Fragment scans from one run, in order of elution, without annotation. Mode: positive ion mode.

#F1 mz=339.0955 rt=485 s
177.0540 100
145.0276 43
81.0319 12
85.0268 10
109.0243 9
117.0306 8
97.0262 7
149.0620 5
178.0691 5

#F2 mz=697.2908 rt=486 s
177.0533 100
167.0317 52
291.0858 45
309.0964 30
209.1566 21
292.0876 17
97.0308 11
227.1524 10
210.1585 9
273.0800 9

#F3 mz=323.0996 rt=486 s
177.0543 100
145.0260 54
178.0582 11
117.0298 9
163.0373 6
149.0531 6
177.1168 3
89.0351 3
179.0629 3

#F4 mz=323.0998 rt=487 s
177.0553 100
145.0279 36
178.0599 13
117.0326 10
146.0304 5
163.0356 4
149.0579 3
89.0397 3

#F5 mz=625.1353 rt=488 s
287.0529 100
177.0543 55
301.0657 16
339.1475 14
288.0563 12
178.0538 8
321.0904 7
163.0371 6
339.1027 6
302.0706 6

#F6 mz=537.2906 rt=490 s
271.2416 100
135.1155 38
127.0383 27
137.1315 16
85.0265 14
177.0521 12
145.0472 10
272.2462 10
161.1344 10
95.0849 9

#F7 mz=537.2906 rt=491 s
271.2422 100
135.1158 47
272.2463 35
137.1301 19
127.0403 15
123.1158 12
145.0545 11
149.1288 11
215.1794 11
187.1378 11

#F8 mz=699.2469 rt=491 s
177.0540 100
339.1090 17
178.0563 12
219.1043 11
145.0274 4
395.1460 3
195.0613 3
220.0994 3
325.1412 2
340.1055 2

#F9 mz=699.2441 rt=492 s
177.0538 100
339.1095 29
219.1019 14
178.0564 11
340.1016 7
325.1418 4
145.0263 3
203.1137 3
167.0352 3
195.0741 3

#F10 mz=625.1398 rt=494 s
317.0641 100
147.0450 42
177.0888 32
318.0649 24
177.0538 18
287.0528 17
148.0450 12
271.2641 8
309.0819 6
286.0912 6

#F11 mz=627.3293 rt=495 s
177.0532 100
271.2423 27
317.0644 20
339.1060 14
318.0676 9
178.0573 8
272.2439 8
195.0600 7
147.0457 6
201.1637 5

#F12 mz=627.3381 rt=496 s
177.0548 100
271.2408 28
339.1069 18
178.0573 16
317.0666 9
195.0630 7
272.2402 6
147.0429 6
340.1132 6
135.1151 5

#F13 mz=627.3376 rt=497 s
177.0540 100
271.2425 28
339.1028 20
272.2441 9
178.0574 9
195.0679 5
135.1176 4
340.1095 4
317.0624 3
321.0948 3

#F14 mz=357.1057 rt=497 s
177.0536 100
145.0280 31
178.0572 14
69.0319 5

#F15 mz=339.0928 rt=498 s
177.0548 100
145.0279 22
81.0339 10
178.0546 7
146.0311 5
99.0600 5
147.0444 4
117.0363 4
85.0255 3
109.0271 3

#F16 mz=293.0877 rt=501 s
147.0438 100
119.0493 16
148.0476 11
91.0531 5
199.1492 4
111.0445 3
107.0826 3
235.1681 3
105.0683 3
149.0514 3

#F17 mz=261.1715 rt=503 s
145.1012 100
105.0700 86
109.1002 63
201.1620 60
131.0847 46
117.0698 41
159.1146 35
81.0697 32
146.1013 22
119.0844 18

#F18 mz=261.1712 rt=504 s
145.1011 100
109.1016 80
105.0693 69
201.1624 59
81.0695 56
117.0694 49
131.0861 38
159.1161 32
107.0841 28
133.0992 27

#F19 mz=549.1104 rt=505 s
301.0701 100
302.0738 20
127.0385 12
159.0303 10
109.0283 8
177.0547 7
99.0479 6
85.0281 5
145.0559 5
393.7585 4

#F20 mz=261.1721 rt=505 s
145.1007 100
105.0696 90
109.1015 62
117.0693 42
131.0849 38
159.1145 36
201.1627 36
81.0695 35
133.0991 20
146.1028 19

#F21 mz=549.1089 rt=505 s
301.0721 100
302.0757 43
127.0405 11
85.0295 10
109.0285 9
99.0437 8
177.0564 8
159.0299 7
105.0158 6
231.0561 6

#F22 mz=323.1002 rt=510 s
177.0548 100
145.0278 34
178.0560 11
163.0366 8
117.0308 4
137.0584 4
146.0275 3
85.0287 3
243.1651 3
163.1376 3

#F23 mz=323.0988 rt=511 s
177.0547 100
145.0279 24
178.0562 11
117.0309 3
89.0384 3
163.0389 3
137.0615 3
149.0614 2

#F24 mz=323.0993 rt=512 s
177.0545 100
145.0284 21
178.0571 11
117.0333 5
149.0562 2

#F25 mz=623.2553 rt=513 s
97.0281 100
207.1365 66
237.0778 30
219.0633 13
208.1392 11
113.0608 8
238.0769 7
225.1452 6
149.0946 5
123.0795 5

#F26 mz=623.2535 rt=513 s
97.0282 100
207.1376 63
237.0748 18
219.0643 11
208.1413 10
149.0962 9
113.0616 7
189.1255 7
225.1476 6
123.0802 5

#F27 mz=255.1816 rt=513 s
159.1152 100
85.0639 72
161.1331 27
135.1169 25
201.1659 23
219.1712 20
95.0850 17
175.1535 15
105.0713 15
160.1236 15

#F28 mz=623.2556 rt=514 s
97.0277 100
207.1371 69
237.0751 25
219.0653 11
149.0966 9
98.0323 7
208.1403 7
163.1100 5
161.1358 5
189.1238 5

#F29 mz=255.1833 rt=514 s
159.1159 100
85.0644 50
201.1642 32
135.1165 27
161.1335 26
119.0829 23
160.1203 17
175.1505 17
105.0693 14
125.0971 14

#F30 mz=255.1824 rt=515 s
159.1161 100
85.0643 58
201.1615 28
161.1306 23
135.1172 20
119.0840 16
125.0964 15
105.0699 15
219.1785 15
95.0867 13

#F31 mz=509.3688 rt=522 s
237.1844 100
219.1730 72
177.0494 14
255.1981 13
238.1869 12
220.1753 10
159.1165 6
149.0911 5
221.1847 5
85.0772 4

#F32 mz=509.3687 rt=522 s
237.1849 100
219.1737 61
238.1900 11
177.0542 9
255.1910 8
201.1632 5
220.1835 5
177.1620 4
497.7933 4
256.1915 4

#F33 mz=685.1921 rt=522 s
177.0538 100
178.0584 22
131.0516 16
339.1096 11
132.0779 5
155.1418 5
163.0804 4
181.0475 4
209.1608 4
195.0712 4

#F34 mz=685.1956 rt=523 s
177.0543 100
339.1122 17
181.0496 15
178.0628 11
195.0643 7
131.0484 7
321.0841 4
182.0602 4
145.0544 4
311.0789 4

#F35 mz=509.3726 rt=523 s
237.1824 100
219.1744 76
238.1933 20
177.0520 7
221.2151 5
220.1790 5
255.1929 5
163.1130 5
255.2332 4

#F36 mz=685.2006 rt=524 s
177.0546 100
339.1085 22
181.0506 11
178.0613 9
131.0506 7
321.0917 6
329.0976 5
195.0614 3
341.1296 3
340.1195 3

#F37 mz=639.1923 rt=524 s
147.0443 100
131.0491 33
148.0457 14
309.0938 13
165.0538 10
132.0521 7
177.0547 6
309.1439 6
164.0788 5
291.1283 4

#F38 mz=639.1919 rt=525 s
147.0440 100
131.0497 26
309.0986 12
165.0550 9
148.0484 9
291.0882 5
310.0952 4
132.0520 4
301.0677 3
292.0757 3

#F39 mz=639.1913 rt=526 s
147.0437 100
131.0492 32
309.0942 14
148.0479 12
165.0561 8
301.0724 7
291.0899 7
313.1107 4
177.0512 3
119.0485 3

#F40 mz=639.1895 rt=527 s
147.0437 100
131.0485 28
301.0699 13
309.0951 10
148.0469 10
165.0537 8
177.0540 6
291.0886 5
331.0802 4
132.0508 3

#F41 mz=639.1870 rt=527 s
147.0435 100
131.0490 25
301.0685 22
309.0956 12
177.0540 9
148.0474 9
331.0832 9
165.0546 7
291.0853 7
302.0688 6

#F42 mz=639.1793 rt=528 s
147.0439 100
301.0699 33
131.0490 31
177.0536 13
309.0939 13
331.0826 12
148.0462 9
291.0855 8
165.0551 7
302.0744 4

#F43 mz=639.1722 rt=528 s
147.0432 100
301.0690 49
131.0486 31
331.0815 18
177.0519 18
309.0957 11
148.0470 11
165.0539 9
291.0837 7
302.0730 7

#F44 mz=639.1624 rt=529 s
147.0433 100
301.0706 54
331.0800 30
177.0540 28
131.0479 26
309.0952 13
148.0473 12
302.0735 10
291.0847 9
165.0532 7

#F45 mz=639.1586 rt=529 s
147.0435 100
301.0704 78
331.0812 48
177.0555 28
131.0497 22
302.0732 17
309.0943 16
148.0464 13
332.0882 8
165.0547 7

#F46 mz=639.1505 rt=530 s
301.0698 100
147.0429 90
331.0807 58
177.0534 36
131.0473 21
302.0719 16
148.0471 10
332.0889 9
309.0941 9
291.0837 7

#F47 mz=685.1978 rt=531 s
177.0541 100
339.1068 15
181.0480 12
178.0581 9
685.2054 6
131.0494 6
321.0941 4
163.0379 3
329.0983 3
340.1053 2

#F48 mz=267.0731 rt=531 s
105.0332 100
77.0385 14
85.0271 13
81.0322 12
69.0328 11
123.0442 11
79.0555 7
106.0330 4
105.0797 2
97.0271 2

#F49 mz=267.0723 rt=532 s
105.0330 100
85.0290 16
123.0422 15
79.0524 14
77.0379 8
81.0328 6
106.0366 6
69.0359 5
95.0483 3
78.0407 2

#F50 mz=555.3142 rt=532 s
271.2417 100
105.0348 65
267.0867 44
272.2426 32
249.0691 28
135.1164 26
149.1291 20
137.1309 19
123.0462 18
123.1177 14

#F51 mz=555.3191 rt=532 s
271.2420 100
272.2466 29
249.0726 29
105.0349 28
267.0867 23
135.1162 19
147.1167 14
189.1652 12
133.0998 11
137.1357 10

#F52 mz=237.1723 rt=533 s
135.1164 100
69.0331 96
93.0690 93
109.1006 63
135.0797 60
107.0857 50
111.0789 39
81.0681 35
123.1151 32
95.0843 27

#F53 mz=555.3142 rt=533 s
271.2376 100
105.0321 49
249.0741 35
267.0843 21
135.1151 21
149.1335 15
272.2420 14
147.1152 13
137.1319 12
175.1458 11

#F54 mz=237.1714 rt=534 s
93.0690 100
69.0335 91
135.1159 89
109.1004 64
135.0796 42
107.0844 40
123.1164 33
81.0682 31
111.0814 26
133.1024 21

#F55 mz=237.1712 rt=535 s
69.0330 100
135.1164 74
93.0699 65
109.1002 62
107.0855 38
123.1156 29
81.0698 28
135.0806 26
111.0800 24
95.0865 20

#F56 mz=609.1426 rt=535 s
301.0721 100
147.0435 36
302.0739 18
177.0524 8
291.0826 5
309.0996 5
303.0785 4
148.0464 3
291.1479 3
305.2530 3

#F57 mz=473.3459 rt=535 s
237.1847 100
238.1864 22
219.1727 18
135.1134 4
136.1100 3
79.0681 3
123.1186 3
329.2643 3

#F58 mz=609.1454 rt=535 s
301.0699 100
147.0434 30
302.0725 16
177.0552 7
309.0995 6
291.0869 4
148.0455 3
303.0706 3
609.1412 2
165.0611 2

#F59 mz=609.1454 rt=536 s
301.0703 100
147.0438 29
302.0728 13
148.0442 4
177.0542 2
291.0891 2
309.0975 2

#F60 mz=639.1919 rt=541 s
147.0441 100
131.0494 28
309.0957 11
148.0473 7
165.0555 7
291.0881 5
313.1061 3
310.0993 2

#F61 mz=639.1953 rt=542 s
147.0434 100
131.0488 28
309.0941 10
148.0471 8
165.0526 7
639.2023 6
313.1093 5
291.0879 3
119.0467 3
310.0989 3

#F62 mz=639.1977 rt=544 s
147.0435 100
131.0491 32
309.0948 12
148.0457 10
165.0534 9
291.0890 6
639.1987 4
132.0517 3
313.1432 3
119.0472 3

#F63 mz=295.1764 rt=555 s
175.1475 100
119.0837 55
133.1015 54
217.1606 54
147.0797 53
161.0951 50
105.0706 40
131.0868 34
157.1011 33
107.0853 30

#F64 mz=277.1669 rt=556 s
175.1477 100
133.1022 60
119.0862 46
105.0712 43
147.0813 38
161.0944 24
217.1607 24
97.0654 20
131.0863 20
157.0992 19

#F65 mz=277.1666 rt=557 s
175.1461 100
147.0786 57
133.1004 52
105.0689 48
119.0854 34
147.1155 32
217.1604 27
161.0951 24
107.0870 20
131.0859 18

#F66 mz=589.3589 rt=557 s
277.1799 100
278.1819 22
217.1558 13
295.1902 9
279.1870 3
241.1322 2
147.0757 2

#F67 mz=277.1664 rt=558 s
175.1473 100
133.1003 65
147.0807 59
119.0855 51
217.1579 33
105.0697 32
176.1526 27
161.0948 25
157.1010 24
143.0836 22

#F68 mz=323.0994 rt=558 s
177.0541 100
145.0286 20
178.0540 18
163.0400 10
117.0298 6
78.0518 6
247.0458 6
135.0484 5
109.0944 5
161.0988 5

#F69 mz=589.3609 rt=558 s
277.1795 100
278.1797 17
295.1873 15
217.1550 10
279.1759 5
147.0760 4
122.0962 3
163.0408 3

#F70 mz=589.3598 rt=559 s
277.1805 100
278.1811 28
217.1568 20
295.1870 16
296.1981 6
177.0529 6
218.1607 5
177.1266 4
278.3439 4
279.1860 4

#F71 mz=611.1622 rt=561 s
147.0432 100
303.0851 19
148.0482 15
165.0534 11
119.0481 7
309.1027 7
304.0870 6
81.0715 5
149.0471 5

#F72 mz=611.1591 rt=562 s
147.0436 100
303.0923 24
309.0934 15
165.0579 6
177.0463 6
291.0864 6
148.0452 6
119.0437 4

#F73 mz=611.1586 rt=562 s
147.0432 100
303.0849 28
309.0903 13
291.0860 11
148.0469 10
303.1274 9
165.0567 8
177.0516 7
304.0963 5
310.1414 4

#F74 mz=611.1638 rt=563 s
147.0425 100
303.0830 30
148.0462 13
291.0832 10
165.0544 6
119.0493 6
304.1050 6
309.0987 6
177.0547 5
153.0226 4

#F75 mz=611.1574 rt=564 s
147.0436 100
303.0845 18
309.0955 14
165.0524 9
148.0487 8
291.0859 7
177.0607 4
293.1552 3
97.0271 3
149.0765 3

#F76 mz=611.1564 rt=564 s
147.0436 100
303.0851 28
309.0941 17
148.0475 10
291.0795 8
165.0547 7
177.0502 6
91.0535 5
153.0140 5
345.1209 4

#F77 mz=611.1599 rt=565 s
147.0435 100
303.0870 30
309.1042 13
304.0864 9
165.0575 9
148.0442 9
291.0764 8
177.0543 7
261.1594 4
411.1029 4

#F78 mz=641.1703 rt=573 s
177.0550 100
303.0850 29
339.1136 14
178.0569 13
304.0862 9
321.0929 6
195.0555 6
481.1913 4
195.0229 4

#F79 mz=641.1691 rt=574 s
177.0541 100
303.0857 18
339.1068 10
178.0575 8
304.0977 5
321.1010 5
147.0418 4
145.0277 3
175.0617 3
340.1068 3

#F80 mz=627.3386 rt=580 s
177.0541 100
271.2415 36
339.1117 17
178.0579 12
272.2454 8
187.1421 6
147.1184 6
133.0989 5
119.0849 5
149.1360 5

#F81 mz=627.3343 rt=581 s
177.0537 100
271.2397 49
339.1087 19
272.2434 10
178.0585 10
189.1593 5
340.0988 4
133.1064 3
147.1174 3
149.1328 3

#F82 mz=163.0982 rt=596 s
107.0491 100
77.0368 11
108.0492 10
79.0553 4
91.0540 3
135.0793 3

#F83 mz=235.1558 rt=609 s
133.0998 100
204.1514 65
219.1740 64
189.1598 48
111.0803 40
105.0703 35
93.0692 29
147.1175 29
91.0536 27
163.1122 16

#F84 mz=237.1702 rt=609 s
219.1736 100
204.1498 80
111.0790 69
133.1005 38
189.1265 37
147.1179 31
97.0647 25
189.1616 22
109.1016 18
163.1094 18

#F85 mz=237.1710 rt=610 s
219.1731 100
204.1500 79
111.0801 53
189.1257 34
133.0996 21
97.0647 19
147.1147 18
109.0995 17
163.1130 16
220.1763 16

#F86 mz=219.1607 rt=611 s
189.1261 100
204.1497 98
111.0807 69
97.0656 28
135.0781 18
109.1029 17
147.1156 16
205.1526 13
93.0693 13
105.0691 11

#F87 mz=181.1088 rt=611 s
107.0871 100
93.0692 91
135.1170 80
121.1008 56
95.0856 46
91.0555 34
79.0542 34
105.0679 29
81.0700 26
119.0864 24

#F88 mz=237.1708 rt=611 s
219.1742 100
204.1510 68
111.0805 49
189.1255 29
97.0647 20
163.1098 19
133.1003 17
147.1150 15
220.1770 15
205.1552 14

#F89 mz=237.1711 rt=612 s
219.1741 100
204.1508 79
111.0805 57
189.1263 40
147.1174 19
163.1107 18
97.0643 17
220.1778 16
109.1000 13
135.0806 13

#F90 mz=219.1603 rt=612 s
204.1504 100
189.1266 70
111.0809 60
97.0642 30
163.1129 25
147.1136 22
109.1005 22
105.0701 20
161.0933 19
190.1302 16

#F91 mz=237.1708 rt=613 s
219.1733 100
204.1498 83
111.0801 54
189.1272 31
97.0665 20
163.1110 20
220.1763 18
147.1154 16
135.0797 14
205.1547 13

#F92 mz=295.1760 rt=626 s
199.1473 100
157.1007 79
93.0700 74
107.0846 67
105.0698 66
119.0826 56
143.0856 55
81.0691 54
131.0860 52
95.0862 47

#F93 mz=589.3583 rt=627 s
217.1568 100
199.1464 65
235.1694 32
277.1792 23
218.1620 21
200.1498 16
201.1633 15
189.1626 15
159.1131 11
295.1893 9

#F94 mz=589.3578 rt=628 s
217.1584 100
199.1467 75
235.1694 29
189.1618 16
295.1866 12
277.1769 12
218.1620 10
157.1002 10
131.0836 9
143.0812 9

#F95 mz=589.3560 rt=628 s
217.1577 100
199.1493 56
235.1671 35
277.1780 23
200.1518 17
295.1898 17
218.1646 15
201.1585 12
189.1619 10
145.0988 9

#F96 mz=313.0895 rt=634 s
131.0489 100
132.0509 16
103.0557 13
145.1020 10
173.1335 9
107.0807 9
199.1507 8
81.0691 8
67.0572 7
183.0922 6

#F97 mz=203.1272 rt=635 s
119.0847 100
105.0696 63
133.0638 51
91.0531 48
95.0858 45
93.0691 42
109.1016 40
147.1169 37
81.0691 31
123.1162 31

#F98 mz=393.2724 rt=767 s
376.2573 100
377.2601 31
123.0761 5
378.2568 5

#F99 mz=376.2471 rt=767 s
292.1958 100
293.1833 97
302.1881 67
275.1780 50
209.1239 34
276.3108 33
211.1030 27

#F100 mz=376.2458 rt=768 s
302.1934 100
293.1880 87
292.2009 83
209.1285 53
358.2437 34
303.1904 32
275.1806 15

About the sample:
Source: Eremophila oppositifolia
Instrument: micrOTOF-Q II
Preparation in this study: Leaf material extracted (weight normalised), 50% acetonitrile extract, LC-MS/MS on micrOTOF-Q II, used for feature-based molecular networking.
Phylogenetic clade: h
Setting: eremean
Material: leaf extract
Data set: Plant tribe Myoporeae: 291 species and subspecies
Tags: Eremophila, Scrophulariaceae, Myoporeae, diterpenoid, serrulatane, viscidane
